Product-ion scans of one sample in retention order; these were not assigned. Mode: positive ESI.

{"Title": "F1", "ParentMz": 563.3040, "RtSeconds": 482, "data": [[119.0874, 12], [121.1033, 8], [145.1003, 9], [159.1154, 7], [173.1303, 6], [175.1487, 7], [185.1352, 7], [187.1490, 6], [199.1488, 6], [209.1340, 6], [221.1328, 7], [419.2282, 8], [435.2546, 6], [447.2197, 8], [476.3675, 25], [477.3773, 6], [525.4631, 7], [543.4773, 11], [559.4771, 10], [560.4734, 27], [561.4908, 33], [563.3026, 100]]}

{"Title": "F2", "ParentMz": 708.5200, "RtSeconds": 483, "data": [[145.1010, 9], [147.1174, 4], [149.1318, 4], [199.1484, 6], [201.1620, 4], [213.1628, 4], [215.1809, 4], [227.1441, 4], [245.1527, 5], [309.2577, 29], [310.2613, 7], [337.2523, 21], [338.2568, 6], [355.2630, 48], [356.2678, 13], [412.2844, 12], [413.2893, 4], [430.2946, 100], [431.2981, 28], [432.3016, 6], [633.4861, 5], [708.5215, 20]]}

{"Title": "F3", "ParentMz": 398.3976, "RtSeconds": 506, "data": [[83.0895, 12], [85.0660, 8], [101.0717, 8], [117.0761, 11], [123.0753, 8], [129.0896, 10], [130.0515, 11], [132.0876, 11], [141.1687, 8], [161.1019, 11], [199.0493, 8], [199.1526, 9], [206.1138, 13], [279.1879, 11], [305.2467, 10], [334.2399, 7], [355.2675, 7], [364.3243, 8], [380.3890, 6], [381.4062, 7], [382.3686, 12], [398.4005, 100]]}

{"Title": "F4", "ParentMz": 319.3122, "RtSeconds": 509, "data": [[120.0797, 6], [122.0815, 19], [123.0907, 52], [124.0956, 11], [135.0899, 11], [136.0993, 10], [147.0462, 9], [265.0929, 10], [305.2955, 11], [319.3088, 100]]}

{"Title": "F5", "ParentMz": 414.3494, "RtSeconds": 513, "data": [[121.0635, 3], [122.0708, 3], [123.0790, 6], [137.0939, 3], [138.0695, 3], [150.0656, 10], [151.0752, 100], [152.0806, 13], [153.0488, 4], [161.0583, 3], [164.0815, 4], [176.0817, 4], [178.1310, 3], [179.1370, 4], [180.1103, 4], [191.1070, 11], [192.1016, 4], [205.1239, 5], [231.1682, 3], [249.2896, 3], [395.3561, 6], [414.3477, 81]]}

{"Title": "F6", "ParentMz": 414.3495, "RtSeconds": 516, "data": [[97.0999, 1], [107.0487, 1], [122.0725, 1], [123.0790, 1], [124.1131, 1], [135.1169, 1], [137.0589, 1], [150.0672, 2], [151.0765, 17], [152.0790, 2], [163.1117, 1], [164.0814, 1], [165.0937, 1], [175.0738, 1], [177.0930, 1], [190.0970, 1], [191.1060, 4], [192.1093, 1], [205.1254, 1], [252.1624, 1], [339.2707, 1], [414.3503, 100]]}

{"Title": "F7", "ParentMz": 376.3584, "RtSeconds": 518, "data": [[79.0540, 3], [81.0332, 2], [95.0518, 3], [95.0834, 2], [97.0870, 2], [112.0173, 2], [112.0751, 4], [121.0965, 2], [123.1240, 4], [140.1058, 2], [147.1156, 2], [153.0730, 2], [167.0675, 2], [194.1227, 3], [216.0435, 3], [235.1516, 2], [236.2048, 2], [246.1600, 2], [278.1600, 2], [290.2146, 3], [342.7352, 3], [376.3582, 100]]}

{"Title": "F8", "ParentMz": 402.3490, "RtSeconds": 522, "data": [[79.0539, 2], [81.0681, 3], [83.0848, 3], [97.0997, 3], [107.0481, 2], [109.0658, 3], [121.0620, 3], [136.0528, 14], [137.0594, 56], [138.0667, 24], [139.0680, 2], [145.0658, 2], [149.0600, 3], [150.0680, 6], [150.0992, 2], [159.0813, 2], [163.0766, 5], [177.0909, 35], [178.0920, 3], [191.1065, 4], [262.1912, 1], [402.3484, 100]]}

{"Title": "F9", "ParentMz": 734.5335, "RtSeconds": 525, "data": [[123.0821, 6], [131.0844, 6], [134.0973, 6], [135.1203, 6], [144.0746, 7], [147.0852, 8], [177.1799, 7], [183.1003, 6], [204.0833, 6], [213.1180, 7], [238.1674, 6], [276.1767, 6], [289.3025, 8], [316.2711, 5], [377.3149, 6], [410.2975, 7], [414.2938, 12], [451.2869, 7], [663.5804, 6], [697.6169, 5], [716.5242, 8], [734.5383, 100]]}

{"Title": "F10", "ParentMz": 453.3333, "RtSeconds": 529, "data": [[99.0440, 4], [107.0699, 3], [115.0566, 4], [123.1156, 3], [149.1336, 3], [186.0094, 3], [187.0356, 96], [188.0375, 8], [205.0483, 11], [219.0969, 4], [227.1238, 3], [239.1643, 4], [250.1260, 4], [253.1505, 4], [376.3159, 5], [396.1823, 3], [412.3115, 3], [432.4245, 3], [433.4071, 3], [450.4197, 7], [451.4280, 3], [453.3378, 100]]}

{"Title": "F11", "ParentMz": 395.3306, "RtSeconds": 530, "data": [[79.0549, 8], [83.0876, 8], [105.0648, 6], [107.0845, 6], [124.1179, 6], [126.1399, 7], [135.0772, 10], [145.0996, 6], [174.1071, 7], [179.0812, 5], [181.0884, 8], [185.1333, 7], [199.1366, 7], [205.1997, 6], [213.1638, 7], [239.1728, 7], [280.1671, 6], [283.0387, 4], [304.1859, 5], [393.1789, 8], [393.2156, 5], [395.3309, 100]]}

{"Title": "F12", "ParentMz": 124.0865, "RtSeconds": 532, "data": [[123.0864, 15], [124.0356, 14], [124.0853, 100]]}

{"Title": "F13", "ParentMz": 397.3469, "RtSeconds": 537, "data": [[79.0546, 7], [83.0873, 20], [97.0604, 15], [125.1411, 13], [137.0958, 9], [146.1052, 12], [147.1210, 11], [150.0932, 16], [185.0864, 18], [197.0802, 11], [228.1832, 9], [271.2116, 12], [281.2323, 10], [315.3159, 17], [335.2432, 7], [339.3178, 8], [341.8794, 5], [378.1674, 6], [385.3581, 12], [395.3244, 5], [395.4106, 9], [397.3491, 100]]}

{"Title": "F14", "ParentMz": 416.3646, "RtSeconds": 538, "data": [[79.0574, 2], [108.0570, 3], [109.0606, 2], [111.0464, 3], [121.0651, 4], [122.0738, 4], [123.0829, 10], [135.0785, 2], [137.0592, 2], [149.0932, 2], [150.0662, 18], [151.0750, 100], [152.0775, 13], [163.1100, 3], [176.0806, 4], [177.0923, 6], [191.1066, 21], [192.1151, 2], [205.1187, 6], [206.1278, 2], [414.2966, 2], [416.3656, 92]]}

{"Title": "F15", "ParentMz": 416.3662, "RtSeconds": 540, "data": [[95.0857, 1], [122.0732, 1], [123.0800, 3], [150.0676, 6], [151.0758, 38], [152.0803, 4], [163.0752, 1], [164.0844, 2], [165.0900, 1], [177.0922, 4], [191.1075, 11], [192.1111, 1], [205.1230, 3], [219.1380, 1], [416.3667, 100]]}

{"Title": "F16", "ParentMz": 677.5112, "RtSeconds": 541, "data": [[99.0452, 4], [128.0331, 6], [133.1042, 3], [211.0350, 4], [280.2652, 3], [285.1409, 3], [291.2294, 3], [395.3019, 3], [417.2865, 4], [418.2891, 3], [435.2259, 3], [435.2772, 16], [436.2900, 3], [437.3122, 5], [443.3752, 3], [590.4749, 12], [591.4810, 8], [659.5200, 3], [674.4420, 3], [675.4033, 3], [675.5068, 5], [677.5130, 100]]}

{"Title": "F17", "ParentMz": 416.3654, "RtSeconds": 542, "data": [[95.0858, 4], [107.0485, 2], [122.0713, 4], [123.0800, 12], [150.0668, 14], [151.0751, 97], [152.0806, 14], [164.0838, 2], [176.0816, 3], [177.0905, 8], [178.0934, 2], [191.1069, 19], [192.1102, 5], [205.1221, 3], [416.3660, 100]]}

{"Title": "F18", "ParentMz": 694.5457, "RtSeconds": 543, "data": [[123.1161, 5], [135.1184, 5], [145.0985, 5], [149.1300, 6], [159.1174, 4], [161.1324, 8], [201.1634, 5], [211.1503, 4], [217.1881, 4], [229.1565, 4], [229.1923, 4], [266.1760, 4], [323.2710, 8], [339.2658, 6], [341.2819, 8], [414.3001, 100], [415.3084, 27], [416.3176, 88], [417.2701, 4], [417.3195, 16], [418.3186, 5], [552.5389, 5]]}

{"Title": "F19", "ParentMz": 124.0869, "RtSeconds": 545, "data": [[84.0487, 10], [124.0878, 100]]}

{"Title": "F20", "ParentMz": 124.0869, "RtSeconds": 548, "data": [[83.0564, 9], [124.0873, 100]]}

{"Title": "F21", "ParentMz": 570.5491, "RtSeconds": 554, "data": [[81.0708, 9], [83.0872, 4], [97.0997, 7], [109.1012, 5], [121.1026, 3], [123.1196, 5], [254.2847, 12], [264.2649, 4], [266.2854, 18], [268.2659, 4], [284.2939, 37], [285.2964, 4], [286.2781, 3], [298.3105, 5], [302.3078, 9], [534.5240, 17], [535.5577, 3], [552.5368, 100], [552.6066, 4], [553.5402, 28], [554.5392, 9], [570.5495, 48]]}

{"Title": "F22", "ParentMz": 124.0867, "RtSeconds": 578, "data": [[123.0915, 8], [124.0369, 14], [124.0863, 100]]}

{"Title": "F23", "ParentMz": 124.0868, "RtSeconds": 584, "data": [[123.0910, 31], [123.9602, 8], [124.0395, 19], [124.0608, 6], [124.0874, 100]]}

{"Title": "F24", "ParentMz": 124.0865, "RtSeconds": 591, "data": [[83.0648, 5], [124.0872, 100]]}

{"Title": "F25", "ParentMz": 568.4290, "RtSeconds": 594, "data": [[93.0690, 30], [105.0713, 47], [119.0865, 30], [120.0998, 25], [121.0996, 35], [130.0741, 22], [143.0899, 22], [146.1057, 48], [153.1307, 29], [156.0884, 22], [177.1296, 23], [203.1807, 27], [209.1340, 29], [239.1808, 27], [248.1727, 25], [282.2811, 52], [303.3152, 29], [310.3095, 28], [359.2692, 26], [444.3721, 26], [536.4354, 25], [568.4267, 100]]}

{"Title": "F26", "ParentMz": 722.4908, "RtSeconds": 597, "data": [[123.0387, 10], [165.0587, 8], [165.0906, 68], [166.0951, 12], [327.0769, 42], [383.1488, 10], [384.1310, 7], [407.3292, 7], [425.3345, 11], [439.2042, 66], [440.2177, 9], [495.2675, 59], [496.2672, 29], [551.3267, 18], [552.3297, 11], [607.3878, 29], [663.4559, 100], [664.4583, 54], [685.4329, 37], [686.4276, 7], [706.5898, 7], [719.5339, 8]]}

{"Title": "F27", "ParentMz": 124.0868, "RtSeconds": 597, "data": [[82.0642, 4], [107.0581, 2], [124.0885, 100]]}

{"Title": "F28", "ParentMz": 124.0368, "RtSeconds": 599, "data": [[83.0590, 33], [108.0674, 17], [124.0351, 100]]}

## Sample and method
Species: Homo sapiens
Instrument: maXis
Study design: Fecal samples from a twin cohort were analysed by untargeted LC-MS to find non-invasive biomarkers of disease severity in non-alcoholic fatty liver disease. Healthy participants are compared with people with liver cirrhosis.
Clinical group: healthy
Method: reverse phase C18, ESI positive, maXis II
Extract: methanol-water (1:1)
Material: feces
Project: twin study
